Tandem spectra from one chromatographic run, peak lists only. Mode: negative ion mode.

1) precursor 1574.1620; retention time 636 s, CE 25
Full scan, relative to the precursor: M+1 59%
78.958, 28; 152.995, 45; 255.234, 8; 279.233, 10; 281.250, 67; 283.266, 100; 305.251, 14; 417.243, 15; 419.259, 72; 435.257, 6; 437.270, 23; 701.517, 99; 727.536, 6; 728.563, 6; 744.557, 10; 754.578, 13; 770.576, 7; 788.548, 60

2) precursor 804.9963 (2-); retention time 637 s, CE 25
253.218, 4; 255.234, 37; 256.238, 4; 281.250, 100; 282.253, 12; 480.312, 5; 744.558, 55; 745.562, 22

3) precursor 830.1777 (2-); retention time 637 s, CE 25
281.250, 100; 506.326, 5; 770.574, 61

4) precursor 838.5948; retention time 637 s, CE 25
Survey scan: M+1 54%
152.995, 3; 168.042, 4; 255.234, 100; 283.265, 5; 285.260, 9; 301.217, 6; 303.235, 4; 305.250, 50; 329.250, 51; 331.266, 39; 464.318, 3; 466.333, 8; 490.333, 4; 540.366, 3; 778.587, 83

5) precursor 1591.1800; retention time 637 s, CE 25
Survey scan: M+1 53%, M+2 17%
255.234, 15; 256.237, 3; 281.250, 100; 282.253, 26; 744.558, 23; 745.562, 22; 770.574, 23; 771.577, 23

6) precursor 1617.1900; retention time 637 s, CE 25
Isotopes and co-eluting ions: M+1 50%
281.250, 100; 282.253, 25; 506.328, 4; 770.574, 36; 771.577, 34

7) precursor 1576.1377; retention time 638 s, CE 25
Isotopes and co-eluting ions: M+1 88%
78.958, 9; 140.011, 7; 152.995, 6; 196.038, 5; 229.197, 7; 281.250, 10; 283.238, 14; 283.270, 70; 284.270, 6; 327.234, 100; 419.260, 6; 480.312, 16; 701.517, 4; 702.520, 9; 703.520, 5; 788.548, 4; 789.553, 5; 790.543, 83

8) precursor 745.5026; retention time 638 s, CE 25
168.043, 4; 253.218, 6; 254.222, 4; 255.234, 42; 256.237, 26; 281.250, 100; 282.253, 75; 480.311, 3; 481.315, 4

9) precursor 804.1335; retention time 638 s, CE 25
253.217, 6; 255.234, 39; 281.250, 100; 480.312, 4; 744.558, 33

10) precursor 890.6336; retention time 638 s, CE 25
78.958, 17; 152.995, 33; 223.002, 22; 241.012, 100; 242.016, 15; 259.023, 9; 283.265, 66; 284.269, 44; 297.039, 14; 307.265, 76; 308.269, 57; 315.047, 6; 355.266, 25; 419.258, 29; 420.262, 25; 581.313, 20; 582.315, 27; 830.609, 11

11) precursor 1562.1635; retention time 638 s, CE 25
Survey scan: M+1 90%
241.216, 7; 253.218, 3; 255.234, 6; 267.235, 10; 281.249, 100; 282.254, 9; 283.266, 19; 284.269, 7; 329.252, 5; 454.777, 3; 715.578, 7; 716.564, 30; 727.921, 3; 741.589, 4; 742.591, 4; 770.576, 30; 775.547, 25; 776.558, 29

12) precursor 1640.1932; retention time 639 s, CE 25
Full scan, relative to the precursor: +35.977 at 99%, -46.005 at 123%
87.115, 4; 200.894, 5; 255.233, 6; 281.250, 100; 283.265, 28; 303.234, 68; 329.251, 8; 339.118, 5; 456.355, 6; 508.344, 6; 744.556, 13; 770.577, 48; 794.572, 50; 820.589, 17; 1193.595, 6

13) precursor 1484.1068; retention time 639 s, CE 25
253.218, 19; 279.234, 100; 281.250, 6; 418.275, 3; 436.282, 5; 698.517, 39; 724.529, 7; 1264.951, 3

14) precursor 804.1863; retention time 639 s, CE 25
253.218, 8; 255.234, 39; 281.250, 100; 480.310, 5; 744.558, 41

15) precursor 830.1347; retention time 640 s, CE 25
281.250, 100; 506.325, 4; 770.574, 25

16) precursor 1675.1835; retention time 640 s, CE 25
88.773, 5; 100.787, 4; 105.511, 4; 106.888, 4; 152.996, 6; 180.525, 4; 207.033, 6; 241.013, 17; 283.266, 13; 301.906, 7; 307.267, 16; 675.145, 5; 707.816, 4; 759.487, 5; 889.585, 100; 890.570, 4; 910.553, 5; 915.605, 8

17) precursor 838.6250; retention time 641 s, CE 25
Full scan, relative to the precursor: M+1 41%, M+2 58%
255.234, 100; 305.250, 12; 329.250, 5; 331.266, 19; 540.371, 5; 778.596, 47

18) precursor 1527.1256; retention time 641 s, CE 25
78.090, 4; 140.011, 4; 196.038, 6; 224.730, 4; 255.234, 36; 256.238, 10; 277.219, 13; 278.221, 5; 283.265, 7; 305.250, 100; 306.253, 28; 447.796, 6; 479.560, 5; 740.529, 30; 741.533, 33; 766.536, 6; 767.544, 6; 1150.197, 5

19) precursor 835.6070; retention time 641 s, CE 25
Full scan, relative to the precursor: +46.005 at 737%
281.250, 46; 282.252, 100; 283.257, 76; 284.258, 46; 623.251, 13; 775.588, 36

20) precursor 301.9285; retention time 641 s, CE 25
76.077, 84; 108.032, 96; 214.235, 80; 217.868, 100

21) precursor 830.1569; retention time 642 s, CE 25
281.250, 100; 506.330, 4; 770.574, 23

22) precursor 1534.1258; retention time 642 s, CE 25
87.903, 6; 122.377, 6; 233.675, 6; 257.229, 14; 281.251, 10; 301.218, 100; 301.953, 14; 303.234, 15; 305.251, 6; 308.454, 6; 329.250, 21; 355.267, 31; 464.316, 23; 748.530, 70; 774.551, 14; 1276.390, 7

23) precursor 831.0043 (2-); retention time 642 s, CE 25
281.250, 100; 282.253, 8; 506.326, 4; 770.573, 42; 771.576, 13

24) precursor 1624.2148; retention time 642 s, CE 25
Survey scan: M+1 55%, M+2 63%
148.267, 6; 255.234, 97; 281.250, 100; 283.266, 9; 301.949, 12; 301.969, 6; 305.248, 12; 331.264, 12; 419.258, 9; 770.574, 62; 771.573, 9; 778.595, 84

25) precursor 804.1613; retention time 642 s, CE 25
253.218, 10; 255.234, 47; 281.250, 100; 283.264, 4; 480.311, 4; 744.558, 40

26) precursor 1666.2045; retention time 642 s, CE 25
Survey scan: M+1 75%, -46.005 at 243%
83.081, 12; 127.765, 12; 134.729, 11; 209.232, 10; 249.488, 10; 256.317, 11; 281.249, 100; 283.267, 14; 301.872, 14; 303.235, 27; 329.251, 47; 770.577, 50; 820.588, 45; 1500.550, 14

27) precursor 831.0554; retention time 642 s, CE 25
281.250, 100; 282.253, 16; 506.326, 3; 770.574, 16; 771.577, 9

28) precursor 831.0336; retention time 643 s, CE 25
281.250, 100; 282.253, 22; 506.327, 3; 770.574, 12; 771.578, 14

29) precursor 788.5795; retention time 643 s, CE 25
78.958, 24; 96.969, 4; 152.996, 50; 279.233, 11; 281.250, 40; 283.265, 100; 417.243, 14; 419.258, 63; 437.268, 24; 701.516, 63; 728.561, 4

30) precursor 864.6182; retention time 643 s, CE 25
78.958, 16; 152.996, 26; 223.002, 11; 241.012, 39; 255.234, 89; 281.249, 51; 282.253, 25; 283.267, 38; 284.272, 14; 327.234, 12; 328.239, 18; 329.250, 66; 331.265, 60; 419.257, 19; 420.262, 12; 582.315, 16; 777.547, 12; 804.600, 100

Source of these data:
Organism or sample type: Homo sapiens
Instrument: ABI Sciex 6600 TripleTOF
Material: Cultured cells
Genotype: circLARP2 knockout
Strain: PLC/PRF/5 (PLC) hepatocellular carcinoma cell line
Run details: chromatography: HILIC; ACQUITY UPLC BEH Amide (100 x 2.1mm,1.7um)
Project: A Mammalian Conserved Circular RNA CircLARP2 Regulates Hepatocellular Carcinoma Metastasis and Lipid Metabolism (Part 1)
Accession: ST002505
